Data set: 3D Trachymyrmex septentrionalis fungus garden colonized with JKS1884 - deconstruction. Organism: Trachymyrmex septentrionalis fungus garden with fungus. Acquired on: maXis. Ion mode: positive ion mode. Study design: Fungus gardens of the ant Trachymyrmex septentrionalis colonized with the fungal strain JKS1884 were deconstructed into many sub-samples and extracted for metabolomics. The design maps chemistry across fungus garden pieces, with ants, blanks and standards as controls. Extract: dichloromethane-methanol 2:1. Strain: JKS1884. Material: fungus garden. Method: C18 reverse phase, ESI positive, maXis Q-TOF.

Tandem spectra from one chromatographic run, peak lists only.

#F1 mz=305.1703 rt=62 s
100.0334 (5), 100.0774 (100), 101.0782 (6), 107.0874 (4), 112.1138 (4), 124.9932 (4), 129.0727 (5), 132.1019 (7), 142.0506 (4), 144.1012 (5), 145.0996 (8), 146.0832 (22), 149.0997 (4), 156.0601 (5), 158.0583 (4), 158.1194 (9), 168.0456 (4), 170.1322 (7), 173.0907 (7), 173.1357 (5), 190.1096 (5), 191.1166 (5), 193.1188 (4), 195.1458 (8), 202.0416 (7), 203.1348 (5), 204.0417 (4), 215.1189 (5), 215.1410 (7), 244.1089 (6), 254.0316 (4), 257.0365 (5), 259.1674 (11), 260.1071 (6), 272.0038 (13), 282.0260 (5)

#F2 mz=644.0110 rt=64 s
183.9584 (6), 200.0852 (5), 211.1454 (6), 257.0595 (7), 302.9345 (5), 317.9450 (7), 321.0470 (6), 331.9452 (6), 348.0318 (7), 350.0285 (9), 353.9612 (7), 373.9605 (6), 393.9670 (11), 398.9207 (8), 408.0053 (5), 426.1865 (5), 459.9769 (6), 474.0021 (6), 539.9938 (5), 558.0113 (6), 561.9940 (8), 582.0134 (7), 583.0350 (7), 602.0247 (63), 603.0257 (12), 637.9576 (7), 639.9670 (17), 644.0118 (100)

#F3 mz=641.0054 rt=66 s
125.9362 (5), 258.0742 (4), 287.1129 (5), 345.0063 (4), 363.1630 (5), 371.9645 (4), 391.9763 (4), 414.9001 (4), 430.0913 (4), 439.9807 (4), 445.0314 (4), 457.9766 (4), 484.1119 (5), 519.0387 (4), 528.9529 (5), 538.0089 (6), 539.8865 (4), 540.0114 (5), 542.0026 (6), 569.1206 (4), 582.0187 (6), 602.0227 (100), 603.0245 (11)

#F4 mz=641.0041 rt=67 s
142.0087 (7), 258.1143 (7), 277.1138 (7), 295.1058 (6), 309.1000 (6), 313.1046 (7), 331.0140 (8), 343.0469 (7), 344.1452 (7), 367.1977 (7), 371.0739 (6), 395.0199 (7), 424.2655 (6), 434.0573 (6), 475.9799 (6), 489.0307 (7), 582.0137 (17), 601.9294 (10), 602.0188 (100), 603.0182 (6), 603.0533 (13), 605.0886 (7), 637.9868 (6)

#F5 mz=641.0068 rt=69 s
157.0043 (5), 185.0933 (4), 237.0850 (4), 303.0812 (4), 333.0242 (5), 338.1344 (4), 342.1278 (5), 352.9504 (5), 361.1086 (5), 375.1037 (6), 378.0764 (4), 393.9602 (6), 397.2055 (5), 405.0103 (6), 441.5137 (5), 455.9843 (6), 520.9950 (4), 540.0041 (4), 582.0217 (20), 583.0184 (5), 601.9637 (10), 602.0289 (100), 603.0327 (14), 619.9420 (5), 622.0328 (11), 641.0106 (15)

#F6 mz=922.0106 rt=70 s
225.0363 (4), 233.1511 (5), 275.0533 (4), 297.1229 (7), 317.0057 (4), 317.1099 (5), 410.0680 (4), 447.1136 (4), 451.9524 (4), 454.9245 (4), 457.0691 (6), 540.0518 (4), 560.4193 (7), 565.0070 (4), 583.0226 (4), 622.0287 (5), 643.9940 (8), 676.9604 (5), 677.9788 (6), 705.9813 (5), 709.9683 (4), 754.0733 (5), 922.0091 (100)

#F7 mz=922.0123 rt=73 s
219.0552 (7), 297.1984 (4), 298.0364 (5), 299.1462 (5), 301.1354 (13), 303.1093 (8), 472.1235 (4), 578.6241 (5), 586.2665 (5), 622.0358 (15), 644.0132 (6), 645.0469 (5), 679.5493 (4), 719.2147 (4), 724.1412 (5), 749.3473 (5), 789.9816 (5), 922.0072 (100)

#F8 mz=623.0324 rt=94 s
125.9919 (4), 269.9372 (4), 287.9474 (4), 289.9438 (6), 290.9276 (4), 291.9398 (5), 329.9580 (4), 331.9537 (12), 333.9482 (5), 351.9587 (11), 353.9551 (4), 373.9640 (4), 393.9696 (22), 395.9665 (4), 413.9760 (15), 415.9717 (14), 455.9860 (19), 457.9838 (6), 475.9925 (25), 477.9886 (38), 478.9877 (5), 540.0051 (100), 541.0075 (12), 558.0159 (36), 559.0198 (5), 623.0317 (97)

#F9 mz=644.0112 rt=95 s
147.0101 (7), 175.0586 (7), 212.9191 (7), 241.0730 (6), 242.9328 (6), 268.9994 (6), 294.9758 (5), 310.9930 (5), 311.2056 (7), 340.1748 (6), 343.1435 (6), 360.1566 (5), 395.0786 (7), 411.1652 (5), 440.0756 (6), 457.9948 (5), 459.4095 (6), 517.9935 (19), 539.9930 (18), 562.0233 (9), 565.2475 (6), 567.1540 (7), 586.1378 (5), 602.0212 (100), 603.0353 (17), 604.0231 (10), 617.9698 (7), 622.0347 (9), 637.9631 (8), 639.9684 (7), 640.9882 (6), 644.0085 (82)

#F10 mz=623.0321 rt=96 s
269.9355 (4), 287.9486 (5), 289.9426 (8), 290.9279 (5), 291.9366 (4), 331.9534 (13), 333.9487 (5), 349.9633 (4), 351.9592 (9), 353.9553 (6), 373.9612 (4), 393.9689 (24), 395.9668 (4), 413.9757 (15), 415.9728 (15), 455.9865 (21), 457.9825 (6), 475.9936 (21), 477.9893 (40), 478.9871 (4), 540.0059 (100), 541.0090 (12), 558.0173 (34), 559.0177 (4), 623.0320 (96)

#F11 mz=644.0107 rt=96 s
165.0204 (5), 217.1181 (4), 297.9360 (6), 370.1523 (5), 378.2797 (5), 397.2270 (5), 401.9311 (5), 413.1931 (5), 415.1380 (4), 417.9617 (5), 435.9846 (7), 455.9785 (5), 478.9737 (5), 497.0360 (4), 514.2441 (5), 517.9935 (13), 518.0412 (5), 537.9919 (7), 538.0225 (7), 540.0137 (8), 562.0230 (6), 582.0155 (6), 601.9519 (18), 602.0316 (82), 603.0261 (16), 604.0376 (8), 622.0408 (6), 624.0297 (5), 635.9896 (8), 637.9236 (5), 639.9950 (13), 640.9716 (6), 644.0089 (100)

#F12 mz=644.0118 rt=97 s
149.9503 (6), 165.9368 (5), 185.1012 (5), 221.0848 (5), 258.9396 (5), 269.9744 (5), 290.9759 (6), 307.1021 (5), 308.9435 (6), 310.9802 (7), 351.9615 (7), 355.2153 (5), 371.9534 (6), 391.9914 (7), 394.8088 (6), 423.9661 (6), 436.0970 (5), 455.9861 (16), 498.0068 (5), 502.0051 (6), 518.0214 (8), 540.0074 (7), 541.0044 (7), 562.0032 (6), 563.0478 (7), 582.0123 (11), 602.0179 (93), 603.0301 (26), 605.0201 (6), 617.9700 (8), 619.9403 (5), 622.0370 (6), 637.9728 (15), 639.8582 (5), 639.9689 (11), 644.0131 (100)

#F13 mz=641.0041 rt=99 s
159.1161 (5), 324.0799 (5), 336.1381 (5), 353.1732 (4), 369.0566 (4), 373.9687 (5), 395.0932 (5), 401.0402 (4), 405.0946 (6), 410.9146 (4), 446.2462 (6), 460.1239 (6), 473.6920 (4), 478.2400 (5), 518.0238 (7), 519.0322 (4), 519.9884 (10), 540.0133 (16), 542.0006 (7), 546.1136 (6), 562.0005 (5), 582.0228 (6), 601.9523 (10), 602.0226 (100), 603.0256 (13), 622.0162 (6)

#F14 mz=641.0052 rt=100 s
185.9496 (3), 311.1362 (3), 366.0949 (3), 413.1241 (3), 518.0072 (6), 537.9990 (6), 562.0113 (4), 582.0121 (9), 602.0209 (100), 603.0330 (16), 604.0260 (5), 641.0089 (9)

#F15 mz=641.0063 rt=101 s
195.0933 (3), 233.0747 (3), 283.0528 (3), 327.0378 (4), 340.1813 (4), 361.1059 (5), 392.0568 (3), 394.0764 (3), 455.9877 (5), 540.0203 (3), 541.9961 (3), 552.0687 (4), 582.0170 (5), 602.0254 (100), 603.0240 (10), 604.0317 (5), 631.9793 (3), 637.9649 (5), 641.0143 (10)

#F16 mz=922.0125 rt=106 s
185.1039 (7), 194.0824 (5), 245.0289 (5), 258.0643 (5), 291.0302 (5), 299.1136 (5), 301.1306 (5), 307.1306 (5), 324.0377 (5), 366.2151 (5), 601.9718 (5), 643.9976 (5), 644.0347 (11), 729.9716 (4), 755.1028 (5), 922.0121 (100)

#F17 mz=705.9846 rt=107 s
215.1789 (5), 247.1443 (4), 299.0529 (4), 369.1550 (5), 409.2342 (5), 455.9213 (5), 477.9846 (6), 491.5824 (4), 516.0353 (4), 550.2003 (4), 562.1510 (6), 571.1473 (4), 582.0333 (5), 601.9647 (4), 602.0283 (40), 603.0404 (5), 623.0382 (9), 643.9426 (4), 644.0077 (100), 645.0048 (12), 685.9617 (12), 686.9910 (5), 705.9855 (37)

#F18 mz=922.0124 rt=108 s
203.0680 (6), 258.9281 (8), 273.0560 (6), 296.0805 (5), 299.1544 (9), 323.0627 (5), 335.0980 (5), 480.0930 (7), 539.0658 (5), 622.0406 (8), 623.0322 (6), 644.0174 (17), 663.1078 (8), 922.0148 (100)

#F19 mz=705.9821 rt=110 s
171.0117 (5), 253.1179 (4), 253.1440 (4), 297.0816 (5), 312.9544 (5), 364.1513 (4), 389.0482 (6), 407.1072 (5), 423.9310 (5), 430.1646 (4), 506.1901 (4), 582.0060 (4), 602.0275 (40), 603.0309 (8), 622.0231 (10), 637.9780 (5), 644.0093 (100), 645.0181 (11), 657.9905 (5), 674.3137 (5), 677.9987 (6), 685.9774 (20), 686.9705 (9), 689.9960 (4), 705.9904 (39)

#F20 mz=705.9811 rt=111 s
125.9958 (8), 191.0348 (6), 193.9899 (6), 213.1313 (6), 320.0810 (6), 321.0995 (7), 333.0227 (6), 336.1614 (6), 352.9998 (7), 353.9469 (6), 395.9968 (8), 413.9888 (6), 421.0740 (6), 442.2315 (7), 451.9701 (8), 525.1858 (7), 539.2698 (6), 582.0133 (15), 583.0122 (6), 585.1016 (7), 602.0181 (83), 603.0264 (17), 622.0516 (7), 637.9643 (8), 644.0139 (100), 645.0159 (8), 646.0130 (9), 662.0300 (7), 685.9581 (21), 705.9813 (88)

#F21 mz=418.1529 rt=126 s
116.0693 (10), 117.0738 (17), 149.0951 (13), 155.0909 (9), 157.1035 (17), 159.0784 (13), 161.0952 (8), 173.1342 (14), 175.0715 (24), 177.0941 (14), 178.0510 (21), 179.0484 (9), 181.1006 (12), 187.0804 (12), 189.1279 (37), 192.0688 (9), 196.0612 (9), 199.1082 (43), 200.1056 (14), 201.1256 (17), 203.0734 (60), 203.1454 (12), 204.0750 (19), 215.1044 (9), 217.1241 (29), 221.0801 (100), 222.0861 (11), 224.0584 (9), 227.1046 (9), 231.0899 (13), 235.0443 (24), 245.1162 (24), 249.0988 (17), 263.1267 (15), 277.0868 (13), 295.1066 (9)

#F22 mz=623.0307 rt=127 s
269.9356 (4), 287.9467 (4), 289.9425 (6), 290.9273 (4), 291.9387 (4), 329.9579 (4), 331.9522 (13), 333.9504 (4), 351.9584 (9), 353.9549 (5), 373.9631 (4), 391.9720 (4), 393.9700 (21), 395.9653 (4), 413.9762 (15), 415.9718 (15), 455.9871 (19), 457.9831 (7), 475.9936 (23), 477.9895 (37), 478.9881 (5), 540.0060 (100), 541.0096 (11), 558.0171 (33), 559.0188 (3), 623.0317 (95)

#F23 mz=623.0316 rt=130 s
269.9365 (4), 287.9479 (4), 289.9442 (7), 290.9269 (4), 291.9380 (4), 329.9577 (4), 331.9529 (12), 333.9493 (5), 351.9590 (9), 353.9550 (4), 373.9659 (4), 393.9705 (23), 395.9647 (4), 413.9770 (15), 415.9720 (14), 455.9865 (22), 457.9832 (7), 475.9924 (24), 477.9890 (39), 478.9882 (5), 540.0052 (100), 541.0076 (12), 558.0162 (34), 559.0186 (5), 623.0319 (92)

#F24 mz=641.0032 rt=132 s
144.1139 (5), 213.1238 (5), 221.0706 (4), 234.0781 (7), 255.0282 (5), 312.9364 (6), 313.1523 (5), 326.0431 (7), 431.0119 (5), 435.9987 (5), 472.0849 (5), 509.0414 (4), 518.0097 (7), 519.9974 (9), 539.9977 (7), 561.9969 (6), 582.0118 (5), 602.0231 (100), 603.0223 (26), 631.4993 (4), 639.2570 (5), 639.3207 (5), 641.0072 (12)

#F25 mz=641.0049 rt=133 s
184.0316 (7), 216.1035 (5), 243.1319 (4), 294.1858 (5), 299.0608 (5), 317.0649 (5), 329.1346 (6), 348.1902 (6), 382.1931 (5), 401.2865 (6), 436.2023 (5), 486.1321 (5), 491.2067 (8), 499.9886 (5), 518.0062 (17), 582.0157 (12), 595.2691 (4), 602.0222 (100), 603.0278 (24), 622.0211 (7)

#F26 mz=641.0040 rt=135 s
133.0253 (5), 138.0570 (4), 213.1224 (4), 219.0153 (4), 295.0642 (5), 310.0380 (4), 311.1836 (4), 331.1193 (3), 339.1452 (4), 340.2002 (4), 354.1893 (6), 365.0227 (4), 368.0280 (3), 375.1178 (4), 394.9474 (4), 398.1175 (4), 401.0700 (5), 405.0114 (4), 405.1275 (4), 455.9783 (5), 499.1470 (3), 518.0018 (7), 538.0221 (5), 539.9868 (4), 540.0283 (4), 540.9673 (4), 561.9846 (5), 564.6201 (4), 582.0125 (12), 583.0258 (4), 602.0257 (100), 603.0285 (14), 622.0317 (6), 623.0156 (4), 635.0345 (4), 637.9854 (5)

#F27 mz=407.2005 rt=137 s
120.0801 (8), 122.0756 (6), 128.0747 (10), 130.0875 (65), 132.0887 (9), 140.0322 (9), 140.0662 (7), 146.0666 (10), 147.0772 (7), 156.1072 (8), 158.1125 (6), 162.0780 (7), 175.1143 (7), 181.0977 (6), 187.1162 (7), 189.0112 (6), 200.1142 (8), 202.1082 (8), 210.1145 (7), 216.0629 (7), 221.0849 (6), 223.1535 (6), 230.1029 (28), 230.1414 (11), 242.1669 (7), 243.1192 (7), 243.9864 (8), 247.1134 (6), 248.1109 (100), 249.1187 (9), 266.9251 (6), 315.1347 (6), 326.2089 (6), 337.2123 (6), 339.2239 (8), 344.8309 (6)

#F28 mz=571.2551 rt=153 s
293.1708 (52), 294.1732 (9), 295.1490 (4), 301.0729 (100), 302.0726 (16), 303.0768 (4)

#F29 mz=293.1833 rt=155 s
102.0933 (25), 120.0797 (3), 123.1157 (25), 128.1067 (3), 145.0506 (25), 184.0946 (3), 193.1356 (6), 202.1071 (100), 203.1104 (11), 228.1193 (6), 291.1565 (4)

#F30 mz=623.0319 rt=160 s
125.9919 (3), 269.9363 (4), 287.9475 (5), 289.9425 (6), 290.9276 (4), 291.9375 (4), 329.9580 (4), 331.9543 (11), 333.9479 (4), 351.9590 (9), 353.9554 (6), 373.9633 (4), 393.9699 (23), 395.9645 (5), 413.9757 (15), 415.9722 (14), 455.9872 (19), 457.9840 (6), 475.9931 (21), 477.9887 (41), 478.9879 (5), 540.0059 (100), 541.0089 (12), 558.0166 (34), 559.0183 (4), 623.0325 (94)

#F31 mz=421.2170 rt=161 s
98.0985 (4), 119.0377 (5), 144.1030 (60), 145.1050 (5), 159.0896 (3), 209.1295 (4), 220.0928 (5), 224.0603 (4), 244.1167 (16), 257.1861 (4), 262.1297 (100), 263.1328 (14), 264.1329 (4), 421.2183 (4)

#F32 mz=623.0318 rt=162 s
125.9923 (4), 269.9383 (4), 287.9467 (4), 289.9435 (6), 290.9255 (4), 291.9379 (4), 309.9520 (4), 329.9567 (4), 331.9531 (13), 333.9470 (4), 351.9598 (9), 353.9567 (5), 373.9654 (4), 393.9698 (23), 395.9658 (5), 413.9762 (15), 415.9715 (14), 455.9875 (22), 457.9818 (7), 475.9935 (24), 477.9887 (41), 478.9864 (5), 540.0058 (100), 541.0084 (12), 558.0165 (35), 559.0188 (5), 623.0318 (97)

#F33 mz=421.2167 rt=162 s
97.1060 (4), 98.0994 (13), 128.0686 (4), 136.0736 (9), 141.1034 (5), 144.1026 (80), 145.1051 (8), 156.0851 (4), 159.0905 (11), 173.1325 (4), 175.0791 (4), 177.1091 (4), 178.0450 (5), 183.1091 (4), 186.0887 (5), 195.1222 (6), 201.1260 (5), 203.0731 (15), 205.0876 (5), 208.0686 (4), 211.1778 (4), 216.1223 (6), 220.0956 (20), 221.0800 (12), 228.0656 (4), 244.1170 (24), 245.1178 (6), 257.0795 (4), 262.1281 (100), 263.1340 (22), 265.1321 (4), 305.1464 (4), 313.2048 (6), 357.1396 (4), 363.1597 (6), 421.2134 (5)

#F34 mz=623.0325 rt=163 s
125.9916 (4), 269.9366 (4), 287.9462 (5), 289.9414 (7), 290.9262 (4), 291.9378 (4), 311.9455 (4), 329.9574 (4), 331.9524 (11), 333.9483 (5), 351.9588 (10), 353.9536 (5), 373.9641 (4), 393.9688 (25), 395.9665 (5), 413.9764 (17), 415.9701 (12), 455.9867 (20), 457.9832 (7), 475.9926 (25), 477.9879 (40), 478.9849 (4), 540.0055 (100), 541.0086 (12), 558.0176 (35), 559.0194 (4), 623.0315 (92)

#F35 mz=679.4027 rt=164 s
95.0511 (7), 113.0605 (28), 114.0651 (5), 115.0884 (13), 164.1151 (4), 181.1296 (3), 182.1166 (22), 194.1288 (5), 195.1120 (11), 199.1533 (4), 209.1255 (13), 210.1155 (3), 211.1536 (5), 212.1377 (22), 227.1380 (27), 228.1183 (4), 245.1488 (11), 310.1782 (4), 323.2120 (12), 324.1915 (19), 339.1893 (13), 341.2151 (33), 435.2575 (11), 436.2632 (4), 438.2702 (6), 453.2727 (5), 454.2790 (4), 549.3420 (16), 550.3353 (16), 551.3442 (4), 567.3508 (18), 568.3586 (10), 661.3911 (14), 662.3640 (4), 662.4025 (4), 679.4028 (100)

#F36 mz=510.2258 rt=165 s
111.0552 (5), 127.0320 (13), 145.0434 (8), 175.0770 (4), 185.0969 (5), 186.1063 (4), 199.1114 (7), 203.0702 (10), 217.1225 (9), 221.0805 (33), 222.0877 (5), 227.1070 (5), 245.1174 (16), 263.1267 (9), 281.1355 (4), 389.1530 (11), 407.1618 (18), 408.1637 (7), 466.2355 (100), 467.2372 (27), 468.2343 (8)

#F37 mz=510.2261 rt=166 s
127.0333 (9), 131.0845 (3), 145.0428 (10), 185.0967 (4), 186.1081 (3), 199.1102 (6), 203.0701 (18), 204.0728 (5), 217.1226 (9), 221.0812 (34), 221.1145 (4), 222.0838 (5), 227.1036 (4), 235.1318 (4), 245.1174 (13), 263.1273 (5), 281.1351 (4), 293.1736 (5), 389.1519 (13), 407.1628 (20), 408.1801 (4), 466.2357 (100), 467.2388 (21), 468.2379 (6)

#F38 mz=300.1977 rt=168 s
95.0475 (3), 98.1019 (4), 99.0464 (7), 102.0941 (5), 115.0403 (5), 116.0718 (5), 116.1074 (6), 123.1193 (6), 140.0715 (3), 140.1480 (3), 142.0862 (3), 143.0895 (9), 143.1198 (6), 144.0712 (3), 144.1022 (100), 145.0497 (5), 159.0650 (9), 162.0746 (5), 176.0919 (4), 202.1076 (63), 203.1070 (9), 216.1220 (40), 217.1291 (9), 227.1370 (9), 245.1490 (21), 271.1620 (4), 283.0553 (7)

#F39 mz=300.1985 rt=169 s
102.0933 (7), 115.0379 (5), 116.0726 (13), 116.1138 (8), 123.1172 (16), 131.0857 (5), 132.1016 (5), 135.0791 (5), 143.0947 (14), 143.1207 (14), 144.1012 (28), 145.0484 (17), 158.1158 (6), 158.1488 (5), 159.0653 (29), 168.1373 (6), 169.0997 (7), 171.1155 (12), 181.0025 (5), 184.1707 (7), 185.1341 (7), 187.1132 (7), 189.1252 (13), 193.1413 (9), 201.1507 (5), 202.1080 (100), 203.0055 (6), 203.1115 (14), 216.1255 (72), 217.1308 (9), 227.1370 (27), 228.1288 (9), 237.1236 (6), 245.0787 (7), 245.1494 (35), 294.1797 (6)

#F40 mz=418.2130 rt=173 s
110.0726 (3), 116.0708 (4), 166.0599 (5), 202.1060 (8), 213.1218 (11), 216.1261 (4), 220.1040 (5), 221.0900 (5), 233.1387 (5), 248.1122 (18), 258.0862 (100), 259.0889 (14), 260.0905 (4), 261.1347 (8), 262.0811 (8), 262.1280 (12), 276.0984 (6), 279.1465 (6), 376.1998 (10), 413.1634 (11)
